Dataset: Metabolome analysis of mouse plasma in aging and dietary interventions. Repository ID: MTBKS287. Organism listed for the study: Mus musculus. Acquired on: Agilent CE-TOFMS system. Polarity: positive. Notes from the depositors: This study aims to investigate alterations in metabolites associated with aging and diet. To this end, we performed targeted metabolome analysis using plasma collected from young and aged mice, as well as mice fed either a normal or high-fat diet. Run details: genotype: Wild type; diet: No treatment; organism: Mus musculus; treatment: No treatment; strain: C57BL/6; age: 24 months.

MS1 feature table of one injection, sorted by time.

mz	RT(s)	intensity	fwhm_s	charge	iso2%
203.078	923	2.6e3	216	-	-
84.077	923	2.2e3	42	-	-
135.024	924	3.6e3	14	-	-
457.353	924	3.1e3	42	-	-
425.213	926	6.3e3	9	-	-
377.330	926	3.1e3	63	-	-
97.203	926	2.5e3	7	-	-
209.094	926	2.3e3	5	-	-
64.020	926	2.6e3	5	-	-
107.069	927	4.0e3	5	-	-
101.009	927	2.7e3	40	-	-
68.018	928	4.3e3	7	-	-
84.959	928	2.1e3	9	-	-
66.286	930	7.2e3	5	-	-
153.035	930	6.4e3	7	-	-
66.889	930	3.3e3	8	-	-
67.228	930	2.9e3	9	-	-
66.634	932	4.3e3	8	-	-
66.230	933	8.1e3	15	-	-
129.029	934	8.4e3	13	-	-
68.076	934	2.5e3	5	-	-
93.050	934	4.3e3	197	-	-
267.228	934	2.5e3	10	-	-
197.224	934	2.4e3	7	-	-
97.216	935	2.5e3	8	-	-
425.220	936	6.2e3	7	-	-
64.016	936	3.3e3	11	-	-
267.234	936	2.3e3	8	-	-
67.026	936	3.3e3	11	-	-
97.172	937	7.7e3	24	-	-
135.024	937	3.3e3	4	-	-
83.150	937	2.8e3	36	-	-
84.962	937	2.7e3	15	-	-
66.484	938	5.5e3	7	-	-
182.033	938	3.4e3	300	-	-
135.028	939	3.2e3	5	-	-
107.069	940	4.5e3	8	-	-
246.210	940	4.0e3	9	-	-
84.073	940	2.2e3	7	-	-
68.018	940	3.9e3	13	-	-
64.019	940	2.5e3	6	-	-
68.079	944	2.8e3	7	-	-
165.063	944	6.8e3	27	-	-
162.991	944	4.8e3	57	-	-
66.997	944	3.1e3	6	-	-
164.985	944	2.3e3	31	-	-
135.024	945	3.8e3	7	-	-
84.959	945	3.2e3	17	-	-
72.081	946	7.5e3	5	-	-
140.067	946	2.7e3	7	-	-
252.181	946	7.3e3	5	-	-
64.016	946	2.5e3	6	-	-
64.975	948	2.7e3	5	-	-
135.028	949	3.2e3	12	-	-
97.171	950	5.1e3	4	-	-
64.868	950	2.2e3	5	-	-
153.035	951	6.4e3	9	-	-
297.239	951	2.7e3	57	-	-
165.014	951	2.1e3	4	-	-
162.995	952	3.9e3	7	-	-
122.059	953	2.2e3	7	-	-
129.029	954	7.7e3	23	-	-
197.229	954	2.4e3	24	-	-
100.076	954	3.7e3	1662	-	-
66.601	955	4.5e3	7	-	-
64.020	955	2.6e3	9	-	-
73.061	956	6.2e3	5	-	-
66.230	957	8.6e3	10	-	-
67.352	957	2.3e3	4	-	-
68.022	958	3.9e3	9	-	-
107.069	959	3.8e3	11	-	-
162.995	960	4.1e3	3	-	-
258.210	960	4.0e3	5	-	-
165.015	960	2.6e3	21	-	-
429.320	960	2.2e3	88	-	-
66.352	960	6.3e3	5	-	-
66.710	960	4.0e3	5	-	-
66.728	962	4.0e3	7	-	-
66.931	962	3.3e3	5	-	-
97.170	962	3.6e3	5	-	-
64.976	964	2.5e3	6	-	-
266.194	965	4.4e3	3	-	-
66.667	965	4.1e3	6	-	-
64.016	965	3.1e3	11	-	-
134.035	965	2.3e3	8	-	-
164.985	965	2.2e3	21	-	-
116.986	966	4.2e3	6	-	-
86.098	966	3.3e3	5	-	-
101.009	966	2.1e3	8	-	-
66.983	966	3.3e3	6	-	-
67.328	966	2.6e3	5	-	-
87.082	967	2.7e3	16	-	-
51.106	967	2.2e3	14	-	-
66.348	968	6.5e3	6	-	-
64.020	968	3.1e3	11	-	-
457.354	968	2.7e3	11	-	-
67.408	969	2.4e3	11	-	-
130.086	971	6.7e3	5	-	-
118.091	971	2.5e3	41	-	-
272.189	971	2.4e3	6	-	-
